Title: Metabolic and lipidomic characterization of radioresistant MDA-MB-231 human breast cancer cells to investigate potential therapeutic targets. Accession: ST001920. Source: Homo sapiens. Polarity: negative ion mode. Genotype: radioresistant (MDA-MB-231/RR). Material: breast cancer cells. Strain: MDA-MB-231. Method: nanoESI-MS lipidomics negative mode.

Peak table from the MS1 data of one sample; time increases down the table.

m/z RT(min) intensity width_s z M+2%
560.5 1.06 6.3e3 3 - -
610.6 1.06 6.0e3 1 - -
607.2 1.06 5.8e3 2 - -
632.9 1.06 4.2e3 8 - -
614.5 1.06 3.2e3 2 - -
832.5 1.06 3.1e3 4 - -
605.2 1.06 3.1e3 19 - -
629.9 1.06 2.9e3 3 - -
831.8 1.06 2.9e3 3 - -
817.5 1.06 2.7e3 4 - -
608.0 1.06 6.6e3 6 - -
616.1 1.06 5.4e3 6 - -
630.9 1.06 4.2e3 9 - -
550.1 1.06 3.9e3 4 - -
762.1 1.06 3.0e3 9 - -
864.5 1.06 2.8e3 8 - -
1086.2 1.06 2.8e3 4 - -
720.5 1.06 2.6e3 3 - -
560.0 1.07 4.6e3 16 - -
1041.4 1.07 3.1e3 2 - -
764.5 1.07 2.9e3 4 - -
1014.4 1.07 2.8e3 6 - -
595.2 1.07 5.1e3 7 - -
538.4 1.07 4.5e3 3 - -
1041.5 1.07 3.3e3 11 - -
579.7 1.07 3.2e3 4 - -
716.7 1.07 2.7e3 1 - -
612.0 1.07 5.9e3 6 - -
538.7 1.07 4.6e3 7 - -
533.3 1.07 3.8e3 3 - -
718.3 1.07 3.5e3 3 - -
833.6 1.07 3.5e3 13 - -
512.2 1.07 3.2e3 2 - -
818.7 1.07 3.2e3 1 - -
582.4 1.07 5.9e3 9 - -
614.0 1.07 4.5e3 8 - -
552.1 1.07 3.9e3 9 - -
774.4 1.07 3.3e3 1 - -
579.1 1.07 3.3e3 9 - -
746.5 1.07 3.0e3 4 - -
1063.8 1.07 2.8e3 4 - -
618.1 1.07 2.7e3 3 - -
886.6 1.08 5.7e3 6 - -
806.6 1.08 4.2e3 10 - -
509.0 1.08 4.2e3 3 - -
606.1 1.08 3.6e3 8 - -
595.7 1.08 3.1e3 1 - -
1088.4 1.08 3.1e3 14 1 -
626.0 1.08 2.5e3 5 - -
509.1 1.08 5.3e3 4 - -
583.5 1.08 5.1e3 1 - -
614.1 1.08 4.7e3 11 - -
587.7 1.08 4.2e3 3 - -
599.9 1.08 3.6e3 14 - -
722.5 1.08 3.5e3 6 - -
510.1 1.08 3.0e3 8 - -
627.2 1.08 2.5e3 3 - -
748.6 1.08 6.2e3 9 - -
537.8 1.08 5.3e3 5 - -
590.1 1.08 5.0e3 4 - -
606.4 1.08 4.9e3 3 - -
784.9 1.08 4.8e3 6 - -
556.5 1.08 4.7e3 6 - -
811.5 1.08 2.8e3 8 - -
791.4 1.08 2.7e3 4 - -
830.3 1.08 2.6e3 6 - -
718.6 1.08 6.7e3 14 - -
587.6 1.08 4.6e3 2 - -
766.7 1.08 3.0e3 2 - -
1012.8 1.08 2.8e3 5 - -
777.5 1.08 2.7e3 5 - -
593.7 1.08 5.3e3 1 - -
611.5 1.08 4.7e3 3 - -
834.4 1.08 4.7e3 8 - -
631.0 1.08 4.6e3 4 - -
550.0 1.08 4.0e3 3 - -
744.6 1.08 2.8e3 5 - -
626.1 1.08 2.7e3 9 - -
548.9 1.08 2.6e3 7 - -
568.1 1.09 5.1e3 8 - -
576.1 1.09 4.9e3 6 - -
615.0 1.09 3.5e3 5 - -
616.9 1.09 3.5e3 14 - -
774.5 1.09 3.5e3 6 - -
576.4 1.09 3.3e3 2 - -
757.6 1.09 3.2e3 3 - -
1061.7 1.09 2.8e3 3 1 -
844.5 1.09 2.8e3 7 1 -
614.3 1.09 3.6e3 1 - -
1041.8 1.09 3.3e3 2 - -
534.0 1.09 3.3e3 9 - -
1066.3 1.09 3.0e3 3 - -
600.6 1.09 2.9e3 5 - -
745.6 1.09 2.7e3 7 - -
623.9 1.09 2.5e3 10 - -
538.1 1.09 5.6e3 10 - -
592.2 1.09 5.3e3 10 - -
835.7 1.09 3.5e3 3 - -
749.6 1.09 3.2e3 6 - -
1068.9 1.09 2.9e3 15 - -
